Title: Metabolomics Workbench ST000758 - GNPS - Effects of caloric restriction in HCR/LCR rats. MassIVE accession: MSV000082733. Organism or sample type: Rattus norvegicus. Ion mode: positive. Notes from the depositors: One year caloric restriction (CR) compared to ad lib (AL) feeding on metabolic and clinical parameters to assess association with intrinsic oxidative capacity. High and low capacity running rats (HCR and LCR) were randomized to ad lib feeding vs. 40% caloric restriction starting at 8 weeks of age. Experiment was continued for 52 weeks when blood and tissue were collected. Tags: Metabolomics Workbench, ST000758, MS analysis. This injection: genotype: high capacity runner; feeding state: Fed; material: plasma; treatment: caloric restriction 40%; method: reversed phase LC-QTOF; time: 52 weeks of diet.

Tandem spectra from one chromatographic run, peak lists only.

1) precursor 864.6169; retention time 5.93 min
S 20-100%: 864.6073 / 806.5633 | M 5-20%: 846.6030 / 804.5037 / 604.5320 / 184.0721

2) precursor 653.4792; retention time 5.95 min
S 20-100%: 653.4890 / 618.5157 / 600.5070 / 369.3528 | M 5-20%: 370.3563 / 340.2922 / 339.2873 / 336.2614 / 335.2594 / 261.2234 | W 0-5%: 367.3340 / 262.2252

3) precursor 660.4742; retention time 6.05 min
S 20-100%: 384.3333 / 383.3319 / 369.3502 | M 5-20%: 643.5254 / 625.4752 / 607.4717 / 385.3436 / 370.3519 / 367.3351 | W 0-5%: 643.4824 / 643.4047 / 600.4573 / 184.0737

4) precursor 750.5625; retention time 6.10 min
S 20-100%: 750.5576 / 733.5361 / 383.3312 / 369.3502 | M 5-20%: 715.5363 / 697.5139 / 367.3341 / 347.1829 | W 0-5%: 732.5534 / 697.5419 / 599.4986 / 589.4907 / 365.1965 / 184.0727

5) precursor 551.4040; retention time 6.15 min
S 20-100%: 551.4064 / 383.3331 | M 5-20%: 369.3531 | W 0-5%: 383.3669 / 183.0617

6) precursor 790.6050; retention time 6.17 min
S 20-100%: 732.5521 | M 5-20%: 404.3886 / 370.3529 / 369.3522 / 184.0728 | W 0-5%: 371.3550

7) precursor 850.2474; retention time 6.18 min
S 20-100%: 850.2492 / 371.1010 / 355.0706 | M 5-20%: 815.2100 / 503.1073 / 445.1201 / 429.0882 / 341.0192 / 281.0507 | W 0-5%: 577.1283 / 519.1403 / 297.0814 / 267.0003 / 223.0649

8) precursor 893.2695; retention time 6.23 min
S 20-100%: 893.2822 / 876.5191 / 806.5852 | M 5-20%: 876.5822 / 876.4715 / 875.6190 / 874.6445 / 806.5500 / 759.5800 / 579.5410 / 219.1732 / 184.0764 / 59.0609 | W 0-5%: 758.5457

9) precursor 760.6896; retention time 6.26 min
S 20-100%: 186.0775 / 185.0757 / 184.0729 | M 5-20%: 758.1316 / 125.0000

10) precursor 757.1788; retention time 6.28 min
S 20-100%: 502.3235 / 184.0728 | M 5-20%: 628.9295 / 575.5044 / 534.5109 / 496.3318 / 458.2314 / 370.3570 / 369.3473 / 368.3357 / 367.3408 | W 0-5%: 159.1152

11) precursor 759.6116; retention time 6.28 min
S 20-100%: 757.1341 / 185.0753 / 184.0729 | M 5-20%: 497.3422 / 184.9618 / 184.8499 / 125.0000

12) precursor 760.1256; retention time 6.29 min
S 20-100%: 185.0759 / 184.0728 | M 5-20%: 186.0776 / 124.9999 | W 0-5%: 757.1289

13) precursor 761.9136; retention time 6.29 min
S 20-100%: 186.0777 / 185.0764 / 184.0733 | M 5-20%: 759.1290 / 187.0800

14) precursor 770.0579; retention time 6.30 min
S 20-100%: 580.5363 | M 5-20%: 770.0558 / 759.5689 / 758.5635 / 752.5493 / 581.5383 / 579.5320 / 184.0732

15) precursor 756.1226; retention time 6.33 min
S 20-100%: 370.3558 / 369.3533 / 367.3360 / 184.0730 | M 5-20%: 721.5759 / 720.5618 / 703.5778 / 702.5629 / 702.5325 / 685.5515 / 368.3381 / 335.2195 / 333.2037 / 315.1925

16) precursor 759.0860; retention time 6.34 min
S 20-100%: 184.0736 | M 5-20%: 756.1307 / 185.0760 / 125.0007

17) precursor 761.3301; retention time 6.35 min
S 20-100%: 186.0779 / 185.0766 / 184.0738 | M 5-20%: 758.5673 / 746.5673 | W 0-5%: 759.1292

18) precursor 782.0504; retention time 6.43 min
S 20-100%: 184.0728 | M 5-20%: 780.5477 / 761.5734 / 760.5693 / 759.5693 / 758.5707 / 722.4786 / 598.4843

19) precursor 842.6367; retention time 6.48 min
S 20-100%: 842.6334 / 784.5814 | M 5-20%: 184.0732

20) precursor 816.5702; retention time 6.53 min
S 20-100%: 758.5648 | M 5-20%: 184.0734

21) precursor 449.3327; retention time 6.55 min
S 20-100%: 449.3371 / 59.0630 | W 0-5%: 187.0769

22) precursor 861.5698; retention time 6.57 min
S 20-100%: 799.5074 / 774.5844 / 743.4451 / 219.1745 | M 5-20%: 760.5824 / 742.4406 / 686.3778 / 632.3348 / 581.3431 / 564.3444 / 552.3474 / 362.1657 / 217.1586 / 184.0725

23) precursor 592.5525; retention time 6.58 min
S 20-100%: 592.5538 / 369.3534 | M 5-20%: 557.4550 / 371.3671 / 370.3568 / 243.2101 / 239.1489 / 147.1156 | W 0-5%: 407.3381 / 189.1101 / 175.1485

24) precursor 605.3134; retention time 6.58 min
S 20-100%: 605.3163 / 575.3026 / 370.3556 / 369.3528 | M 5-20%: 117.0100 | W 0-5%: 588.4772 / 570.4620 / 428.2455 / 347.1785 / 247.2419 / 243.2122 / 231.2034

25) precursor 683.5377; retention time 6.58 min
S 20-100%: 683.5298 / 369.3521 | M 5-20%: 648.5683 / 383.3316 / 370.3487 / 367.3323 / 315.1968 / 299.1976 | W 0-5%: 665.5270 / 623.4725 / 259.2458 / 205.1939 / 161.1288 / 147.1174

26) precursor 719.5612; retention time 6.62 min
S 20-100%: 719.5694 / 369.3506 | M 5-20%: 184.0734 | W 0-5%: 702.5435 / 701.5456 / 383.3309 / 370.3553 / 351.2131 / 333.2090 / 185.0760

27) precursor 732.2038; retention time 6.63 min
S 20-100%: 184.0729 | M 5-20%: 369.3512 / 185.0753

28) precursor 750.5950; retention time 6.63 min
S 20-100%: 750.5964 | M 5-20%: 369.3496 / 184.0729 | W 0-5%: 734.5481 / 733.5393 / 732.5539 / 715.5294 / 609.5224 / 601.5197 / 383.3307 / 382.2234 / 367.3418 / 365.1938 / 347.1829

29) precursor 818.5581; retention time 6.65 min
S 20-100%: 760.5810 / 184.0727

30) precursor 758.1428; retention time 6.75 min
S 20-100%: 370.3552 / 184.0731 | M 5-20%: 369.3513

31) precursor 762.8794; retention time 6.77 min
S 20-100%: 186.0777 / 185.0764 / 184.0733 | M 5-20%: 760.1398 | W 0-5%: 124.9998

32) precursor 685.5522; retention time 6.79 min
S 20-100%: 685.5526 / 369.3516 | M 5-20%: 370.3510 / 317.2087 | W 0-5%: 683.3712 / 667.5549 / 667.5278 / 533.4246 / 503.4680 / 385.3362 / 383.3327 / 367.3374 / 203.1734 / 161.1282

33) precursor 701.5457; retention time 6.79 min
S 20-100%: 701.5496 / 383.3315 / 369.3507 | M 5-20%: 371.1032 / 367.3399 / 333.2058 | W 0-5%: 684.5506 / 683.5536 / 552.5120 / 370.3504 / 356.0742 / 355.0726 / 337.2741 / 315.1948

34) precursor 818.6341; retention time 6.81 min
S 20-100%: 760.5816 | M 5-20%: 184.0731

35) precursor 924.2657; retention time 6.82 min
S 20-100%: 924.2645 / 371.1012 | M 5-20%: 889.2269 / 445.1193 / 429.0866 / 355.0688 | W 0-5%: 873.2126 / 519.1389 / 503.1063 / 341.0164 / 297.0823 / 281.0513 / 266.9973 / 223.0621

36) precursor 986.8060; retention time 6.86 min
S 20-100%: 502.4246 / 369.3508 | M 5-20%: 485.3994

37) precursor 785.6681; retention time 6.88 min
S 20-100%: 184.0735 | M 5-20%: 750.5430 / 370.3530 / 369.3513 / 185.0778

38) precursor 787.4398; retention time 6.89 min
S 20-100%: 785.0751 / 185.0759 / 184.0734 | M 5-20%: 525.3719 / 184.9622 / 125.0005

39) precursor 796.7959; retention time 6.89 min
S 20-100%: 789.6077 / 788.6072 / 787.6022 / 786.5994 / 607.5641 / 184.0738 | M 5-20%: 185.0761

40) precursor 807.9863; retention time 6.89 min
S 20-100%: 788.6045 / 787.6019 / 786.5991 / 184.0737 | W 0-5%: 185.0763

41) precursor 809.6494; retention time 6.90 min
S 20-100%: 809.6427 / 184.0738 | M 5-20%: 750.5110 / 626.5164 | W 0-5%: 788.6019 / 787.6024 / 786.6000 / 604.5353

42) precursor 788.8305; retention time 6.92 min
S 20-100%: 186.0775 / 185.0760 / 184.0730 | M 5-20%: 786.0696 / 125.0001

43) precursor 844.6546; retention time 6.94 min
S 20-100%: 786.5959 | M 5-20%: 844.6474 / 184.0729

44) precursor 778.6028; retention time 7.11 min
S 20-100%: 778.6014 / 369.3512 | M 5-20%: 743.5718 | W 0-5%: 761.5937 / 761.5626 / 725.5535 / 720.5839 / 505.3548 / 487.3400 / 479.3373 / 375.2169 / 370.3553 / 357.2053 / 184.0741

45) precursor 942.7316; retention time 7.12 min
S 20-100%: 942.7262 / 907.6953 / 889.6849 / 552.5318 / 534.5226 | M 5-20%: 925.6989 / 825.6132 / 807.6049 / 629.4754 / 627.4600 / 613.4799 / 597.4816 / 516.5132 / 264.2687

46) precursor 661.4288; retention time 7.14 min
S 20-100%: 661.4347 / 605.3708 / 549.3129 | M 5-20%: 493.2520 | W 0-5%: 437.1951 / 383.3289

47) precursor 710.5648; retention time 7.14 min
S 20-100%: 710.5666 / 693.5503 / 650.5015 / 383.3292 / 369.3528 | M 5-20%: 692.5511 / 352.2528 / 334.2386 / 324.2179

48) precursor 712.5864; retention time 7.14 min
S 20-100%: 712.5808 / 369.3505 / 367.3344 | M 5-20%: 695.5528 / 677.5584 / 677.5298 / 659.5470 / 652.5009 / 385.3388 / 384.3338 / 383.3306 / 370.3526 / 309.2047 / 293.2112

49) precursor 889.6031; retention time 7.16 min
S 20-100%: 889.6006 / 799.5050 / 219.1734 | M 5-20%: 798.5072 / 743.4466 / 742.4385 / 686.3759 / 581.3466 / 564.3459 / 524.2653 / 362.1674 / 163.1120 | W 0-5%: 854.6579 / 630.3126

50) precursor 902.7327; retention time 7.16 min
S 20-100%: 885.7012 / 885.6331 / 867.6642 / 849.7075 / 849.6742 / 534.5204 / 516.5147 / 264.2698 / 219.1751 | M 5-20%: 884.7242 / 867.7466 / 849.5889 / 629.4713 / 351.1996

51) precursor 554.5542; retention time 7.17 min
S 20-100%: 536.5302 / 266.2755 / 265.2719 / 264.2683 | M 5-20%: 518.5198 / 283.2817 | W 0-5%: 253.2728

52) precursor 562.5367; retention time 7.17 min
S 20-100%: 562.5394 / 527.4440 / 517.4618 / 195.1219 | M 5-20%: 545.4535 / 369.3484 / 363.3123 / 201.0908 / 159.0790 / 133.0882 | W 0-5%: 471.3822

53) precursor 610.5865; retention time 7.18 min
S 20-100%: 610.5862 | M 5-20%: 369.3506 / 59.0633 | W 0-5%: 593.4658 / 575.4937 / 534.5270 / 264.2673 / 215.1757 / 135.1246

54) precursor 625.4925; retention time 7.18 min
S 20-100%: 625.4910 | M 5-20%: 608.4833 / 534.5246 / 370.3508 / 369.3627 / 59.0635 | W 0-5%: 282.2729 / 264.2698 / 88.1147

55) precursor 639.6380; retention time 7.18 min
S 20-100%: 639.6382 / 622.3098 / 534.5245 / 88.1135 | M 5-20%: 623.3094 / 622.4120 / 566.2539 / 552.5343 / 516.5092 / 510.2924 / 510.1898 / 264.2739 | W 0-5%: 566.3488 / 509.1853

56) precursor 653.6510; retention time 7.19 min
S 20-100%: 653.6451 / 264.2663 / 102.1290 | M 5-20%: 556.4417 / 552.5318 / 536.5223 / 534.5145 | W 0-5%: 536.5480 / 369.3546 / 161.1364

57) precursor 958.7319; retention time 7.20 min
S 20-100%: 958.7311 | M 5-20%: 941.6844 / 923.7009 / 905.6796 / 641.4440 / 631.4943 / 575.5004 | W 0-5%: 941.7228 / 785.5853 / 659.4477 / 605.4617 / 549.4905 / 527.4096 / 293.2104

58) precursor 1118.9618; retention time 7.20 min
S 20-100%: 1118.9619 / 552.5330 / 534.5244 | M 5-20%: 763.6153 / 574.5151 / 516.5079 / 504.5221 / 264.2665

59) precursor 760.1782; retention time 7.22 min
S 20-100%: 184.0732 | M 5-20%: 185.0769

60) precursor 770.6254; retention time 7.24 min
S 20-100%: 369.3519 | M 5-20%: 762.6014 / 703.5619 / 685.5540 / 335.2217 / 184.0741 | W 0-5%: 617.4914 / 317.2111

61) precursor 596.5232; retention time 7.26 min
S 20-100%: 596.5189 / 579.4951 / 547.4720 / 533.4550 / 519.4763 | M 5-20%: 579.5276 / 561.4822 / 561.4569 / 529.4548 / 463.4108 / 369.3515 / 299.2560 / 277.1790 / 264.2677

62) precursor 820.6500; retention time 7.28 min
S 20-100%: 820.6382 / 762.5984 | M 5-20%: 184.0733

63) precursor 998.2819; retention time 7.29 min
S 20-100%: 998.2846 | M 5-20%: 963.2493 / 503.1065 / 445.1198 / 429.0876 / 371.1000 / 355.0700 | W 0-5%: 519.1382 / 359.0287 / 341.0174 / 299.0622 / 297.0829 / 281.0507 / 266.9976

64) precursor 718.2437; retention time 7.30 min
S 20-100%: 701.5515 / 700.5523 / 599.5055 / 370.3573 / 369.3516 / 184.0727 | M 5-20%: 700.5250 / 665.5226 / 421.3054 / 383.3291 / 368.3403 / 350.2025 / 349.1939 / 332.2171

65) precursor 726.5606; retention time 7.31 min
S 20-100%: 726.5645 / 369.3510 | M 5-20%: 691.5458 / 579.5356 / 547.4744 | W 0-5%: 709.5732 / 585.5352 / 381.3430 / 370.3512 / 323.1803

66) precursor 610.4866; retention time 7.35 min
S 20-100%: 369.3498 | M 5-20%: 610.4804 / 575.4991

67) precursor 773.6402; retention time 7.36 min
S 20-100%: 184.0731 | M 5-20%: 371.3555 / 370.3522 / 369.3479 / 185.0763 | W 0-5%: 706.5745

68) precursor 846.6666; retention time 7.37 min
S 20-100%: 846.6584 / 788.6146 | M 5-20%: 184.0729

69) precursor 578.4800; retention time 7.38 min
S 20-100%: 561.4503 / 533.4520 | M 5-20%: 578.4733 / 263.1643

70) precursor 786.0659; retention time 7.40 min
S 20-100%: 184.0735

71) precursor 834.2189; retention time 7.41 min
S 20-100%: 834.2176 / 371.1017 / 355.0698 | M 5-20%: 775.5796 / 774.5795 / 651.5864 / 650.5834 / 580.5347 / 445.1232 / 429.0855 / 281.0526 / 184.0745 | W 0-5%: 341.0161 / 223.0656

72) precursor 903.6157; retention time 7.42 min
S 20-100%: 903.6149 / 850.6943 / 799.5089 / 219.1740 | M 5-20%: 816.6401 / 743.4447 / 742.4408 / 686.3797 / 632.3331 / 581.3481 / 564.3401 / 524.2742 / 363.1779 / 362.1693

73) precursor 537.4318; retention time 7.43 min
S 20-100%: 369.3537 | M 5-20%: 520.5012 / 519.5122 / 407.3601 / 370.3461 / 281.0533 / 259.2448 / 243.2111 / 161.1293 / 109.1011 | W 0-5%: 81.0721

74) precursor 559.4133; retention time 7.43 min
S 20-100%: 559.4111 / 524.4750 | M 5-20%: 314.2731 / 285.2393 / 191.0667 | W 0-5%: 542.5099 / 542.4719 / 398.3830 / 370.3576 / 369.3525 / 313.2738 / 286.2463

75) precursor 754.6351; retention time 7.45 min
S 20-100%: 369.3521 | M 5-20%: 719.5562 / 370.3547 / 351.2162 | W 0-5%: 737.5697 / 333.2071

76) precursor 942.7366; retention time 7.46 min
S 20-100%: 942.7308 / 925.7068 / 907.6988 | M 5-20%: 889.6854 / 643.4557 / 631.4910 / 627.4633 / 615.4948 | W 0-5%: 769.6016 / 645.4698 / 629.4766 / 597.4823 / 293.2109 / 277.2166

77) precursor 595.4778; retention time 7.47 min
S 20-100%: 595.4843 / 369.3505 / 59.0634 | M 5-20%: 370.3498 / 259.2435 | W 0-5%: 226.1414 / 175.1429 / 161.1368 / 59.0766

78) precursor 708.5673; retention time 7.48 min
S 20-100%: 708.5691 / 667.2339 / 369.3498 | M 5-20%: 673.5275 / 651.2098 / 575.4985 / 435.3082 / 411.3091 / 409.2873 | W 0-5%: 691.5519 / 575.5225 / 561.4828 / 549.4844 / 463.3362

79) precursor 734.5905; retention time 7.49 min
S 20-100%: 717.5409 / 369.3508 | M 5-20%: 699.5356 / 383.3307 / 349.2000 / 331.1901 / 184.0736

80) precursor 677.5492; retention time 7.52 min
S 20-100%: 677.5477 / 369.3502 | M 5-20%: 397.3049 / 383.3288 / 309.2079 / 291.1964 / 243.2116 | W 0-5%: 659.5257 / 287.2711 / 175.1494 / 161.1331 / 149.1352 / 147.1144

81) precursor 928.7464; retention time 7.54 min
S 20-100%: 928.7347 / 875.7058 | M 5-20%: 893.7153 | W 0-5%: 595.4772

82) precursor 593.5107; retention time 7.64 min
S 20-100%: 593.5086 / 575.5690 / 575.5020 / 369.3530 / 337.2704 / 313.2746 / 263.2574 | M 5-20%: 576.4348 / 311.2621 / 245.2258 | W 0-5%: 243.2132 / 153.1077

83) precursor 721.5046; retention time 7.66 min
S 20-100%: 721.5059 | M 5-20%: 668.5457 / 580.5372 / 370.3548 / 369.3520 / 59.0633 | W 0-5%: 704.5663 / 686.5592 / 602.5117 / 576.4804 / 371.3586 / 368.3429 / 353.2307 / 317.2134

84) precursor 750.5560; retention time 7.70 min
S 20-100%: 750.5576 | M 5-20%: 369.3501 / 88.1131 | W 0-5%: 733.5616 / 733.5192 / 715.5651 / 715.5316 / 577.5161 / 575.5037 / 477.3285 / 383.3659 / 381.3475 / 365.1985 / 184.0727

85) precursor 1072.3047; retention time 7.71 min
S 20-100%: 1072.3046 | M 5-20%: 1037.2671 / 503.1066 / 445.1185 / 429.0874 / 371.1017 / 355.0700 | W 0-5%: 665.4530 / 664.4567 / 663.4557 / 519.1461 / 341.0203 / 281.0501 / 184.0737

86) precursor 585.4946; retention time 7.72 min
S 20-100%: 585.5018 / 550.4973 / 59.0615 | M 5-20%: 568.5447 / 568.5211 / 550.5280 / 532.5267 / 372.2406 / 371.3515 / 283.2641 / 266.2530 / 265.2568 / 247.2429 / 217.0935

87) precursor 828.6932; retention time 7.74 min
S 20-100%: 666.6344 / 648.6219 / 184.0730 | M 5-20%: 793.6057 / 769.5479 / 769.5023 / 601.5285 / 577.5287 / 369.3522 | W 0-5%: 630.6055

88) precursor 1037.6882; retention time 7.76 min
S 20-100%: 1037.6918 | M 5-20%: 946.5895 / 933.6124 / 834.4629 / 728.4294 / 219.1771 | W 0-5%: 1020.6967 / 1002.6650 / 933.6475 / 890.5267 / 835.6623 / 672.3611 / 381.2382 / 369.3496

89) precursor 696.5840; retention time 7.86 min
S 20-100%: 696.5801 / 577.5181 / 369.3519 | M 5-20%: 679.5662 / 643.5498 / 423.3085 / 397.2928 / 383.3309 / 367.3341 | W 0-5%: 661.5704 / 661.5435 / 581.5305 / 277.2162 / 275.1985

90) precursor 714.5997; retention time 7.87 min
S 20-100%: 714.5933 / 369.3514 | M 5-20%: 697.5674 / 679.5606 / 370.3529 / 311.2226 | W 0-5%: 661.5556 / 371.3581 / 293.2096

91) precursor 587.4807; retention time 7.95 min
S 20-100%: 552.5043 / 314.2789 | M 5-20%: 587.4794 / 369.3517 / 313.2740 | W 0-5%: 570.5125
